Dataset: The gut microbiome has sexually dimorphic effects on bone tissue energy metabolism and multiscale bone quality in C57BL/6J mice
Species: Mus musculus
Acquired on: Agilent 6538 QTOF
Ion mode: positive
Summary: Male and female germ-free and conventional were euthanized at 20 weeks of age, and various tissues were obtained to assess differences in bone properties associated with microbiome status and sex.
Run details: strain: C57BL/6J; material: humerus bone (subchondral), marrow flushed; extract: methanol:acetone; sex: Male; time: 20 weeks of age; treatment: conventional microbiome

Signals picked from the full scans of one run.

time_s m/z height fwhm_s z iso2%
1024 134.988 1.2e3 38 - -
1026 111.940 1.6e3 18 - -
1026 231.900 1.2e3 10 - -
1026 425.210 1.1e3 12 - -
1026 200.950 9.7e2 16 - -
1027 100.939 2.3e3 8 - -
1027 289.119 9.4e2 5 - -
1029 215.119 1.3e3 7 - -
1029 162.123 1.1e3 10 - -
1029 133.004 1.0e3 8 - -
1030 106.047 1.7e3 128 - -
1030 204.884 1.4e3 16 - -
1030 226.906 1.2e3 12 - -
1030 305.239 8.4e2 15 - -
1031 126.124 2.0e3 249 - -
1031 102.127 1.4e3 12 - -
1031 256.902 1.0e3 14 - -
1031 1543.926 8.8e2 14 - -
1035 285.271 2.8e3 18 - -
1037 113.935 1.4e3 14 - -
1038 413.261 2.8e3 259 - -
1038 133.008 1.5e3 22 - -
1039 244.915 3.6e3 116 - -
1039 124.012 2.4e3 16 - -
1041 121.968 9.5e2 11 - -
1042 111.940 2.1e3 23 - -
1042 231.905 1.7e3 52 - -
1042 120.078 1.6e3 19 - -
1042 112.987 1.3e3 37 - -
1042 218.910 1.0e3 14 - -
1044 226.901 1.7e3 37 - -
1044 158.959 1.5e3 35 - -
1045 138.101 3.3e3 22 - -
1045 114.951 2.0e3 10 - -
1045 120.949 1.7e3 25 - -
1045 111.011 1.6e3 22 - -
1045 110.956 1.3e3 25 - -
1045 150.912 1.1e3 22 - -
1045 258.247 8.1e2 11 - -
1046 295.188 1.1e3 11 - -
1046 100.074 1.0e3 18 - -
1048 243.936 1.3e3 90 - -
1049 147.028 3.2e3 104 - -
1049 178.903 1.3e3 12 - -
1049 288.918 1.0e3 8 - -
1050 301.134 1.8e3 97 - -
1050 109.099 1.1e3 23 - -
1052 217.103 4.1e3 25 - -
1052 105.940 1.6e3 12 - -
1052 130.982 1.5e3 22 - -
1053 198.909 2.6e3 29 - -
1053 118.907 2.0e3 33 - -
1053 110.056 1.5e3 40 - -
1053 137.106 1.2e3 18 - -
1053 100.085 1.0e3 8 - -
1054 137.962 2.8e3 80 - -
1054 130.978 1.4e3 27 - -
1054 152.901 1.4e3 53 - -
1054 114.010 1.1e3 15 - -
1056 266.954 1.3e3 38 - -
1056 231.249 1.2e3 7 - -
1057 111.943 1.5e3 40 - -
1059 120.968 5.0e3 23 - -
1059 285.271 2.1e3 11 - -
1059 161.977 2.0e3 71 - -
1059 175.915 1.5e3 35 - -
1059 149.905 1.0e3 11 - -
1060 193.991 1.9e3 27 - -
1061 102.951 1.9e3 75 - -
1061 218.915 1.5e3 15 - -
1063 100.939 3.5e3 12 - -
1063 305.154 1.4e3 8 - -
1064 217.097 4.6e3 29 - -
1064 99.998 2.2e3 294 - -
1064 112.046 1.2e3 12 - -
1065 220.927 1.9e3 34 - -
1065 160.176 1.1e3 8 - -
1067 181.981 6.3e3 227 - -
1067 191.938 1.1e3 11 - -
1068 120.949 1.6e3 20 - -
1068 1543.935 9.1e2 18 - -
1069 118.907 2.4e3 12 - -
1069 158.976 2.2e3 10 - -
1069 105.940 1.8e3 30 - -
1071 285.276 2.7e3 16 - -
1071 137.106 1.4e3 12 - -
1071 369.345 9.4e2 14 - -
1072 240.877 9.4e2 14 - -
1072 123.027 8.9e2 10 - -
1073 205.905 1.3e3 44 - -
1073 100.074 1.0e3 19 - -
1075 158.959 1.8e3 19 - -
1075 138.961 1.8e3 56 - -
1075 243.936 1.5e3 19 - -
1075 305.239 1.3e3 14 - -
1076 102.053 2.0e3 80 - -
1076 126.997 1.6e3 57 - -
1078 120.964 4.9e3 15 - -
1079 134.988 1.5e3 12 - -
1079 142.945 1.2e3 10 - -
